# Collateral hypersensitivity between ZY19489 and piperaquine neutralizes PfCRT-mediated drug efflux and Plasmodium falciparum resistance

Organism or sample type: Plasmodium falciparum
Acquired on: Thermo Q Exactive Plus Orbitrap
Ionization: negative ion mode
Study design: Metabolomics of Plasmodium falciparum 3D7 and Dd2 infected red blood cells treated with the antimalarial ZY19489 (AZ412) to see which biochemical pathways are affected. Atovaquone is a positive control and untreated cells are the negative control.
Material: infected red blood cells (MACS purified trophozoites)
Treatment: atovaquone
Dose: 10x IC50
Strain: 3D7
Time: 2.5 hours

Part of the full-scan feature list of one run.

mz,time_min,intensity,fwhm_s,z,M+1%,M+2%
301.214,17.64,9.2e4,12,1,17,-
552.440,17.64,7.0e4,6,1,30,-
425.304,17.65,6.7e4,7,1,23,-
345.151,17.65,6.5e4,7,-,-,-
294.133,17.66,2.0e5,7,1,13,-
441.299,17.66,1.3e5,7,1,28,-
410.077,17.66,1.2e5,7,1,14,-
316.162,17.66,8.5e4,7,-,-,-
346.147,17.66,8.3e4,7,-,-,-
334.150,17.66,7.4e4,7,1,12,-
459.308,17.66,7.2e4,7,1,22,-
390.154,17.66,6.1e4,7,-,-,-
447.249,17.66,5.6e4,5,1,26,-
425.268,17.67,2.7e5,5,1,25,-
389.158,17.67,5.7e4,7,-,-,-
439.283,17.68,1.9e5,7,1,24,-
422.304,17.68,1.5e5,5,1,23,-
457.403,17.68,7.0e4,9,1,29,-
428.315,17.72,8.3e4,8,1,23,-
427.319,17.72,6.2e4,6,1,23,32
276.030,17.73,9.5e4,3,-,-,-
332.263,17.74,3.7e5,6,1,17,3
356.209,17.74,2.4e5,7,1,17,-
376.270,17.74,1.3e5,6,1,16,-
266.214,17.74,1.0e5,7,1,17,-
331.266,17.75,9.0e4,6,1,12,69
260.188,17.75,8.8e4,16,1,12,-
366.233,17.75,7.0e4,6,1,18,-
352.248,17.75,6.5e4,6,1,18,-
375.273,17.75,6.0e4,6,1,17,34
260.151,17.76,2.8e5,6,1,14,-
328.251,17.76,1.5e5,7,1,21,-
453.444,17.76,5.5e4,7,1,30,-
261.135,17.78,3.8e5,6,1,12,-
289.186,17.78,2.8e5,12,1,5,-
279.020,17.78,5.7e4,6,-,-,-
551.062,17.78,5.6e4,4,1,24,78
282.136,17.79,1.0e5,6,-,-,-
302.162,17.79,6.2e4,11,-,-,-
282.245,17.80,2.1e5,5,1,22,-
530.175,17.80,1.6e5,4,1,24,38
368.151,17.80,8.8e4,6,-,-,-
367.155,17.80,6.5e4,5,-,-,-
502.180,17.81,6.3e4,4,-,-,-
509.288,17.81,5.2e4,4,1,38,-
338.271,17.82,1.8e5,6,1,19,-
270.136,17.82,1.3e5,7,1,12,-
278.117,17.83,1.1e5,7,-,-,-
334.167,17.83,6.4e4,9,-,-,-
289.214,17.83,5.8e4,12,-,-,-
330.178,17.84,4.3e5,10,-,-,-
441.335,17.84,3.9e5,7,1,25,-
439.320,17.84,1.8e5,10,1,35,-
413.304,17.84,1.7e5,7,-,-,-
345.190,17.84,1.2e5,9,-,-,-
290.159,17.84,1.2e5,6,-,-,-
358.170,17.84,1.1e5,7,-,-,-
262.122,17.84,8.1e4,8,-,-,-
254.136,17.84,7.1e4,5,-,-,-
467.278,17.84,6.7e4,5,-,-,-
456.346,17.84,6.7e4,11,1,39,-
413.312,17.84,6.6e4,6,-,-,-
462.298,17.84,6.4e4,5,-,-,-
429.279,17.84,5.3e4,9,-,-,-
288.163,17.85,4.4e5,6,-,-,-
359.166,17.85,4.1e5,7,1,9,16
610.320,17.85,3.6e5,5,-,-,-
439.283,17.85,3.4e5,6,1,28,-
385.272,17.85,2.9e5,7,1,25,-
403.173,17.85,2.5e5,8,1,15,13
473.325,17.85,2.1e5,8,1,25,-
386.256,17.85,2.0e5,7,1,23,-
366.141,17.85,1.4e5,8,1,17,-
400.236,17.85,1.4e5,8,1,26,-
523.341,17.85,1.1e5,8,1,27,-
566.313,17.85,9.9e4,5,-,-,-
466.330,17.85,8.2e4,6,1,26,-
452.315,17.85,7.6e4,5,-,-,-
483.309,17.85,7.2e4,7,1,21,-
510.392,17.85,6.5e4,5,-,-,-
324.123,17.85,6.4e4,7,-,-,-
424.093,17.86,4.4e5,8,1,15,-
611.316,17.86,3.1e5,5,1,25,-
346.186,17.86,2.8e5,9,1,15,-
404.170,17.86,2.6e5,8,1,13,-
525.356,17.86,2.2e5,6,1,25,-
527.408,17.86,2.1e5,5,1,31,-
459.309,17.86,1.5e5,6,1,25,-
567.309,17.86,1.4e5,4,1,28,14
609.324,17.86,1.1e5,6,-,-,-
287.167,17.86,1.1e5,6,-,-,-
454.329,17.86,8.2e4,7,1,25,-
511.340,17.86,8.1e4,6,1,26,-
467.314,17.86,7.7e4,6,-,-,-
374.179,17.86,7.4e4,6,-,-,-
256.120,17.86,7.3e4,8,-,-,-
484.341,17.86,6.6e4,7,1,43,-
509.325,17.86,6.2e4,6,-,-,-
494.325,17.86,6.1e4,5,-,-,-
468.345,17.86,6.1e4,6,-,-,-
399.252,17.86,5.8e4,8,-,-,-
416.190,17.87,7.4e4,10,1,27,29
495.310,17.87,5.8e4,6,-,-,-
566.456,17.88,1.5e5,7,1,37,-
522.356,17.88,1.0e5,6,1,32,-
453.317,17.88,9.5e4,5,-,-,-
401.178,17.88,8.3e4,10,-,-,-
540.367,17.88,5.2e4,7,1,36,-
471.345,17.89,1.2e5,7,1,33,-
334.175,17.89,1.1e5,10,1,15,-
402.175,17.89,8.5e4,10,-,-,-
636.499,17.89,6.4e4,6,1,36,-
471.309,17.90,2.8e5,7,1,27,-
457.330,17.90,1.6e5,8,1,23,-
372.904,17.90,9.3e4,56,-,-,-
358.908,17.90,7.9e4,73,-,-,-
415.194,17.90,7.4e4,10,-,-,-
437.304,17.91,1.2e5,5,1,24,-
406.281,17.92,3.5e5,7,1,17,-
405.284,17.92,1.6e5,8,1,17,36
296.261,17.93,1.2e5,7,1,21,-
469.366,17.93,5.5e4,12,1,29,-
253.157,17.94,4.8e5,13,1,15,-
423.288,17.94,1.3e5,9,1,25,-
275.076,17.94,7.7e4,6,-,-,-
507.346,17.95,2.8e5,7,1,29,-
398.033,17.97,1.1e5,6,-,-,-
369.227,17.97,1.0e5,7,1,13,32
273.191,17.97,8.7e4,11,-,-,-
316.170,17.97,6.5e4,9,-,-,-
308.128,17.98,5.1e5,6,1,13,32
370.223,17.98,2.3e5,7,1,14,-
321.155,17.98,1.7e5,6,1,14,-
298.167,17.98,1.6e5,16,1,17,-
306.193,17.98,1.5e5,17,-,-,-
318.156,17.98,1.2e5,13,-,-,-
326.216,17.98,1.1e5,7,1,20,-
335.218,17.98,9.0e4,7,1,13,-
335.147,17.98,8.8e4,6,-,-,-
284.152,17.98,8.6e4,15,-,-,-
320.158,17.98,8.3e4,6,-,-,-
488.289,17.98,7.9e4,4,1,30,-
465.299,17.98,5.7e4,10,1,28,-
356.282,17.99,6.3e4,8,-,-,-
432.262,17.99,5.2e4,6,-,-,-
324.183,18.01,1.9e5,7,1,18,-
301.215,18.03,2.5e5,7,1,16,-
252.089,18.03,6.3e4,5,-,-,-
271.131,18.03,5.2e4,6,-,-,-
307.042,18.04,1.0e5,26,-,-,-
264.035,18.04,6.0e4,25,-,-,-
282.173,18.05,4.1e5,19,1,18,-
263.035,18.05,3.4e5,96,-,-,-
306.046,18.05,1.7e5,26,-,-,-
293.141,18.05,1.3e5,6,1,21,-
305.050,18.05,1.2e5,26,-,-,-
509.362,18.05,7.6e4,7,1,31,-
342.230,18.06,4.5e5,9,1,21,-
318.186,18.06,6.8e4,6,1,22,30
276.055,18.06,5.2e4,135,-,-,-
282.245,18.10,1.1e5,7,1,21,-
278.162,18.10,7.2e4,7,-,-,-
332.176,18.10,6.8e4,6,-,-,-
265.128,18.11,5.6e4,22,-,-,-
376.161,18.11,5.2e4,4,-,-,-
328.287,18.12,8.1e4,7,1,21,-
310.240,18.12,7.9e4,6,-,-,-
340.251,18.12,7.5e4,5,-,-,-
291.172,18.12,6.7e4,7,-,-,-
427.319,18.12,5.5e4,7,-,-,-
319.217,18.12,5.3e4,9,-,-,-
345.277,18.13,1.1e5,6,-,-,-
404.288,18.13,7.4e4,5,-,-,-
382.259,18.13,6.5e4,5,-,-,-
260.151,18.14,1.4e5,9,-,-,-
329.246,18.14,1.2e5,12,1,21,-
362.273,18.14,7.9e4,5,-,-,-
287.179,18.14,5.7e4,5,-,-,-
257.140,18.14,5.5e4,6,-,-,-
271.156,18.14,5.4e4,19,-,-,-
326.235,18.15,1.6e5,9,1,19,-
357.241,18.15,1.1e5,16,1,22,-
252.198,18.15,5.8e4,8,-,-,-
316.177,18.16,3.7e5,7,1,16,-
299.271,18.16,2.8e5,8,1,19,-
517.424,18.16,1.1e5,6,1,30,-
254.177,18.17,1.5e5,11,1,13,-
460.289,18.17,8.1e4,7,-,-,-
304.177,18.17,6.8e4,9,-,-,-
567.476,18.17,5.9e4,6,-,-,-
601.187,18.17,5.4e4,6,2,58,-
366.264,18.18,4.8e5,8,1,20,-
388.293,18.18,1.5e5,7,1,17,-
319.139,18.18,1.4e5,5,-,-,-
542.455,18.18,1.2e5,5,1,32,-
344.282,18.18,8.8e4,8,-,-,-
541.424,18.18,8.4e4,5,1,32,-
529.424,18.18,7.0e4,8,-,-,-
318.142,18.18,6.5e4,5,-,-,-
403.305,18.18,6.4e4,7,-,-,-
